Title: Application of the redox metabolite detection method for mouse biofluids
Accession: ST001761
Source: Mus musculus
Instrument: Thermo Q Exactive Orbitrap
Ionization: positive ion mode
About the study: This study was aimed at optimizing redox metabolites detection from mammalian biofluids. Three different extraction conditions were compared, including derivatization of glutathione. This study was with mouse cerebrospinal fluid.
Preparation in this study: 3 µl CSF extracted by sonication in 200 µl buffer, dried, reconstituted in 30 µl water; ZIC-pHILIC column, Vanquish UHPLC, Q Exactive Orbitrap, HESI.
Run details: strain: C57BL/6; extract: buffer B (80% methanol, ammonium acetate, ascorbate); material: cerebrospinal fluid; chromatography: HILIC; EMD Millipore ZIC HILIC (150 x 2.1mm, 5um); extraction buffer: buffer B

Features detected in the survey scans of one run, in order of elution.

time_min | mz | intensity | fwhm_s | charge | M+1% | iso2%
17.13 | 180.044 | 2.3e4 | 29 | - | - | -
17.13 | 129.091 | 2.0e4 | 341 | - | - | -
17.13 | 165.091 | 1.8e4 | 36 | - | - | -
17.13 | 223.980 | 1.5e4 | 56 | - | - | -
17.13 | 124.076 | 1.5e4 | 12 | - | - | -
17.13 | 91.054 | 1.4e4 | 11 | - | - | -
17.15 | 142.086 | 2.7e4 | 97 | - | - | -
17.15 | 164.107 | 1.9e4 | 62 | - | - | -
17.15 | 350.326 | 1.7e4 | 36 | - | - | -
17.15 | 293.174 | 1.4e4 | 11 | - | - | -
17.15 | 153.102 | 1.3e4 | 11 | - | - | -
17.15 | 146.081 | 1.2e4 | 15 | - | - | -
17.18 | 337.939 | 2.0e4 | 44 | - | - | -
17.18 | 352.971 | 1.9e4 | 97 | - | - | -
17.18 | 251.070 | 1.6e4 | 14 | - | - | -
17.18 | 453.874 | 1.4e4 | 8 | - | - | -
17.20 | 453.902 | 2.2e4 | 130 | - | - | -
17.20 | 304.936 | 2.0e4 | 71 | - | - | -
17.20 | 144.102 | 1.7e4 | 71 | - | - | -
17.20 | 154.123 | 1.6e4 | 14 | - | - | -
17.20 | 159.157 | 1.6e4 | 23 | - | - | -
17.20 | 261.946 | 1.6e4 | 26 | - | - | -
17.20 | 96.044 | 1.5e4 | 12 | - | - | -
17.20 | 174.112 | 1.3e4 | 8 | - | - | -
17.23 | 125.038 | 2.2e4 | 32 | - | - | -
17.23 | 125.060 | 2.0e4 | 21 | - | - | -
17.23 | 200.172 | 1.4e4 | 21 | - | - | -
17.23 | 288.195 | 1.3e4 | 18 | - | - | -
17.25 | 278.268 | 1.9e4 | 56 | - | - | -
17.25 | 126.091 | 1.8e4 | 20 | - | - | -
17.25 | 116.002 | 1.7e4 | 15 | - | - | -
17.25 | 187.096 | 1.7e4 | 48 | - | - | -
17.25 | 184.133 | 1.4e4 | 17 | - | - | -
17.25 | 260.997 | 1.3e4 | 12 | - | - | -
17.28 | 239.128 | 1.9e4 | 39 | - | - | -
17.28 | 154.948 | 1.5e4 | 12 | - | - | -
17.28 | 415.916 | 1.3e4 | 26 | - | - | -
17.30 | 225.196 | 2.6e4 | 332 | - | - | -
17.30 | 164.128 | 1.6e4 | 29 | - | - | -
17.30 | 275.163 | 1.6e4 | 18 | - | - | -
17.30 | 175.096 | 1.3e4 | 12 | - | - | -
17.33 | 197.154 | 2.9e4 | 225 | - | - | -
17.33 | 220.133 | 2.2e4 | 109 | - | - | -
17.33 | 275.978 | 2.2e4 | 84 | - | - | -
17.33 | 335.906 | 2.1e4 | 109 | - | - | -
17.33 | 116.016 | 1.9e4 | 20 | - | - | -
17.33 | 476.198 | 1.7e4 | 21 | - | - | -
17.33 | 370.981 | 1.6e4 | 29 | - | - | -
17.35 | 118.068 | 2.5e4 | 349 | - | - | -
17.35 | 172.141 | 1.5e4 | 15 | - | - | -
17.35 | 235.154 | 1.3e4 | 9 | - | - | -
17.38 | 212.986 | 1.6e4 | 11 | - | - | -
17.40 | 98.984 | 3.4e4 | 54 | - | - | -
17.40 | 580.322 | 2.6e4 | 140 | - | - | -
17.40 | 157.086 | 2.5e4 | 118 | - | - | -
17.40 | 300.897 | 2.3e4 | 66 | - | - | -
17.40 | 376.899 | 2.0e4 | 54 | - | - | -
17.40 | 117.102 | 2.0e4 | 62 | - | - | -
17.40 | 179.128 | 1.7e4 | 20 | - | - | -
17.40 | 213.148 | 1.6e4 | 14 | - | - | -
17.40 | 155.070 | 1.4e4 | 23 | - | - | -
17.40 | 178.903 | 1.3e4 | 8 | - | - | -
17.43 | 181.122 | 2.4e4 | 127 | - | - | -
17.43 | 190.050 | 2.0e4 | 151 | - | - | -
17.43 | 137.025 | 1.8e4 | 30 | - | - | -
17.43 | 155.154 | 1.8e4 | 27 | - | - | -
17.43 | 116.071 | 1.7e4 | 15 | - | - | -
17.43 | 260.912 | 1.7e4 | 20 | - | - | -
17.43 | 492.404 | 1.7e4 | 14 | - | - | -
17.43 | 124.076 | 1.6e4 | 15 | - | - | -
17.43 | 124.097 | 1.6e4 | 12 | - | - | -
17.43 | 444.331 | 1.4e4 | 9 | - | - | -
17.43 | 84.044 | 1.3e4 | 8 | - | - | -
17.45 | 143.118 | 2.0e4 | 56 | - | - | -
17.45 | 353.120 | 1.9e4 | 39 | - | - | -
17.45 | 199.997 | 1.8e4 | 17 | - | - | -
17.45 | 155.081 | 1.4e4 | 11 | - | - | -
17.45 | 195.088 | 1.3e4 | 12 | - | - | -
17.45 | 453.875 | 1.3e4 | 11 | - | - | -
17.45 | 476.394 | 1.2e4 | 18 | - | - | -
17.48 | 166.064 | 1.6e4 | 62 | - | - | -
17.48 | 227.200 | 1.4e4 | 17 | - | - | -
17.48 | 166.123 | 1.3e4 | 14 | - | - | -
17.50 | 390.877 | 2.0e4 | 74 | - | - | -
17.50 | 144.043 | 1.9e4 | 45 | - | - | -
17.50 | 312.891 | 1.2e4 | 12 | - | - | -
17.53 | 127.087 | 2.6e4 | 229 | - | - | -
17.53 | 169.170 | 1.9e4 | 15 | - | - | -
17.53 | 570.456 | 1.6e4 | 42 | - | - | -
17.55 | 237.169 | 2.1e4 | 45 | - | - | -
17.55 | 143.081 | 1.9e4 | 56 | - | - | -
17.55 | 100.039 | 1.7e4 | 11 | - | - | -
17.55 | 201.160 | 1.6e4 | 14 | - | - | -
17.55 | 166.097 | 1.6e4 | 36 | - | - | -
17.55 | 170.154 | 1.5e4 | 11 | - | - | -
17.58 | 155.990 | 2.8e4 | 44 | - | - | -
17.58 | 277.957 | 2.0e4 | 71 | - | - | -
17.58 | 415.916 | 1.5e4 | 12 | - | - | -
17.58 | 277.179 | 1.5e4 | 15 | - | - | -
17.58 | 288.195 | 1.4e4 | 15 | - | - | -
17.58 | 236.164 | 1.3e4 | 14 | - | - | -
17.60 | 412.849 | 2.3e4 | 80 | - | - | -
17.60 | 154.050 | 1.5e4 | 48 | - | - | -
17.60 | 136.039 | 1.3e4 | 11 | - | - | -
17.63 | 79.021 | 2.7e4 | 115 | - | - | -
17.63 | 256.933 | 2.0e4 | 32 | - | - | -
17.63 | 180.044 | 2.0e4 | 87 | - | - | -
17.63 | 126.091 | 1.9e4 | 51 | - | - | -
17.63 | 127.050 | 1.7e4 | 8 | - | - | -
17.63 | 116.002 | 1.6e4 | 17 | - | - | -
17.63 | 415.211 | 1.5e4 | 32 | - | - | -
17.66 | 125.038 | 2.0e4 | 11 | - | - | -
17.66 | 217.180 | 1.6e4 | 17 | - | - | -
17.68 | 686.199 | 2.0e4 | 66 | - | - | -
17.68 | 305.268 | 1.8e4 | 14 | - | - | -
17.68 | 138.103 | 1.7e4 | 20 | - | - | -
17.71 | 346.981 | 3.8e4 | 140 | - | - | -
17.71 | 312.899 | 2.4e4 | 78 | - | - | -
17.71 | 193.159 | 1.8e4 | 35 | - | - | -
17.71 | 221.074 | 1.7e4 | 38 | - | - | -
17.71 | 136.076 | 1.7e4 | 94 | - | - | -
17.71 | 151.075 | 1.6e4 | 57 | - | - | -
17.71 | 149.096 | 1.4e4 | 12 | - | - | -
17.71 | 142.948 | 1.2e4 | 9 | - | - | -
17.73 | 126.055 | 3.5e4 | 33 | - | - | -
17.73 | 181.939 | 3.1e4 | 38 | - | - | -
17.73 | 251.046 | 2.1e4 | 127 | - | - | -
17.73 | 259.916 | 1.9e4 | 32 | - | - | -
17.73 | 180.003 | 1.9e4 | 142 | - | - | -
17.73 | 239.128 | 1.8e4 | 42 | - | - | -
17.73 | 334.960 | 1.8e4 | 9 | - | - | -
17.73 | 89.071 | 1.8e4 | 11 | - | - | -
17.73 | 154.123 | 1.3e4 | 27 | - | - | -
17.76 | 317.149 | 2.5e4 | 89 | - | - | -
17.76 | 125.038 | 2.3e4 | 8 | - | - | -
17.76 | 83.060 | 2.1e4 | 81 | - | - | -
17.76 | 175.119 | 2.1e4 | 23 | - | - | -
17.76 | 183.168 | 1.8e4 | 124 | - | - | -
17.76 | 98.096 | 1.8e4 | 39 | - | - | -
17.76 | 199.997 | 1.8e4 | 9 | - | - | -
17.76 | 260.997 | 1.6e4 | 18 | - | - | -
17.76 | 201.148 | 1.5e4 | 18 | - | - | -
17.76 | 449.366 | 1.3e4 | 8 | - | - | -
17.76 | 158.137 | 1.2e4 | 14 | - | - | -
17.78 | 452.880 | 3.5e4 | 214 | - | - | -
17.78 | 375.925 | 3.0e4 | 23 | - | - | -
17.78 | 759.220 | 2.9e4 | 15 | - | - | -
17.78 | 185.092 | 1.6e4 | 41 | - | - | -
17.78 | 167.143 | 1.3e4 | 12 | - | - | -
17.78 | 284.221 | 1.2e4 | 9 | - | - | -
17.81 | 223.980 | 1.7e4 | 54 | - | - | -
17.81 | 100.039 | 1.7e4 | 57 | - | - | -
17.81 | 297.947 | 1.6e4 | 12 | - | - | -
17.81 | 109.076 | 1.4e4 | 39 | - | - | -
17.83 | 221.017 | 3.6e4 | 137 | - | - | -
17.83 | 222.965 | 2.0e4 | 17 | - | - | -
17.83 | 185.940 | 1.8e4 | 17 | - | - | -
17.83 | 133.065 | 1.6e4 | 29 | - | - | -
17.83 | 327.077 | 1.5e4 | 14 | - | - | -
17.83 | 165.091 | 1.4e4 | 11 | - | - | -
17.83 | 150.091 | 1.3e4 | 15 | - | - | -
17.83 | 131.107 | 1.3e4 | 32 | - | - | -
17.86 | 251.978 | 3.6e4 | 134 | - | - | -
17.86 | 413.883 | 2.4e4 | 213 | - | - | -
17.86 | 145.122 | 1.8e4 | 15 | - | - | -
17.86 | 211.952 | 1.4e4 | 26 | - | - | -
17.88 | 352.937 | 1.8e4 | 39 | - | - | -
17.88 | 125.037 | 1.6e4 | 17 | - | - | -
17.88 | 91.054 | 1.6e4 | 48 | - | - | -
17.88 | 196.126 | 1.5e4 | 21 | - | - | -
17.88 | 352.910 | 1.4e4 | 30 | - | - | -
17.88 | 171.959 | 1.3e4 | 12 | - | - | -
17.88 | 202.144 | 1.2e4 | 12 | - | - | -
17.91 | 238.180 | 2.1e4 | 101 | - | - | -
17.91 | 448.290 | 1.8e4 | 15 | - | - | -
17.91 | 155.047 | 1.8e4 | 35 | - | - | -
17.91 | 240.096 | 1.5e4 | 39 | - | - | -
17.91 | 227.127 | 1.3e4 | 14 | - | - | -
17.91 | 448.348 | 1.3e4 | 15 | - | - | -
17.91 | 88.112 | 1.3e4 | 9 | - | - | -
17.91 | 314.146 | 1.3e4 | 11 | - | - | -
17.91 | 227.200 | 1.3e4 | 9 | - | - | -
17.91 | 159.157 | 1.2e4 | 15 | - | - | -
17.91 | 236.172 | 1.1e4 | 11 | - | - | -
17.93 | 180.102 | 2.1e4 | 39 | - | - | -
17.93 | 200.172 | 1.9e4 | 21 | - | - | -
17.93 | 153.102 | 1.5e4 | 21 | - | - | -
17.96 | 148.025 | 2.0e4 | 12 | - | - | -
17.96 | 124.097 | 1.3e4 | 17 | - | - | -
17.98 | 127.050 | 2.4e4 | 17 | - | - | -
17.98 | 269.004 | 2.0e4 | 53 | - | - | -
17.98 | 335.944 | 1.8e4 | 74 | - | - | -
17.98 | 137.025 | 1.6e4 | 60 | - | - | -
17.98 | 275.163 | 1.2e4 | 15 | - | - | -
18.01 | 141.066 | 1.7e4 | 33 | - | - | -
18.01 | 266.914 | 1.7e4 | 18 | - | - | -
18.01 | 170.154 | 1.4e4 | 24 | - | - | -
18.03 | 311.944 | 5.6e4 | 160 | - | - | -
18.03 | 250.994 | 3.2e4 | 57 | - | - | -
18.03 | 154.086 | 2.7e4 | 323 | - | - | -
